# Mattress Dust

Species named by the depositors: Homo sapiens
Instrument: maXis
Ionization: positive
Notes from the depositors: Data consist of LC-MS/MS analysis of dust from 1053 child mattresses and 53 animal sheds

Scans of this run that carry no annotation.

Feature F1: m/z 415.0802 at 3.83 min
**big peaks [20-100%]** 194.081 137.023
**mid-size peaks [5-20%]** 282.180 208.096 265.153
**small peaks [0-5%]** 192.034 254.034 238.067

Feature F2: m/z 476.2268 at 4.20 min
**big peaks [20-100%]** 221.080
**mid-size peaks [5-20%]** 177.054 222.083 145.027 476.222 417.153
**small peaks [0-5%]** 206.062

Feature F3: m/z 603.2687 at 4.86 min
**big peaks [20-100%]** 415.164 245.070 263.080 227.059
**mid-size peaks [5-20%]** 416.168 246.073
**small peaks [0-5%]** 433.176 264.084 228.062 417.167 209.047

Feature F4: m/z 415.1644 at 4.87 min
**big peaks [20-100%]** 245.068 227.058 263.080 209.048
**mid-size peaks [5-20%]** 228.061 246.074 415.166 171.032 153.023
**small peaks [0-5%]** 191.039

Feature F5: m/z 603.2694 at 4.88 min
**big peaks [20-100%]** 415.164 245.069 227.058 263.080 414.180
**mid-size peaks [5-20%]** 416.168 228.061 413.263 246.072 417.169 418.180
**small peaks [0-5%]** 433.173 412.166 209.048 264.081 281.088 397.158 419.160

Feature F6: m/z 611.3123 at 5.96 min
**big peaks [20-100%]** 383.174 401.185 385.186 384.176
**mid-size peaks [5-20%]** 402.188 403.198
**small peaks [0-5%]** 365.163

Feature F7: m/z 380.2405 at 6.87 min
**big peaks [20-100%]** 380.240
**mid-size peaks [5-20%]** 323.218 305.209
**small peaks [0-5%]** 306.210 324.224

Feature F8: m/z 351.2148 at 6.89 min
**big peaks [20-100%]** 351.213
**small peaks [0-5%]** 349.196

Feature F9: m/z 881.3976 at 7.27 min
**big peaks [20-100%]** 467.194 437.195 468.197
**mid-size peaks [5-20%]** 438.196 469.200
**small peaks [0-5%]** 407.174 439.199

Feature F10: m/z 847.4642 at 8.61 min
**big peaks [20-100%]** 847.464
**mid-size peaks [5-20%]** 591.224 807.996 685.409

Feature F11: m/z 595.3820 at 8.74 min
**big peaks [20-100%]** 595.381
**small peaks [0-5%]** 319.224

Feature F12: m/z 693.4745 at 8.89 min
**big peaks [20-100%]** 693.475
**mid-size peaks [5-20%]** 184.072
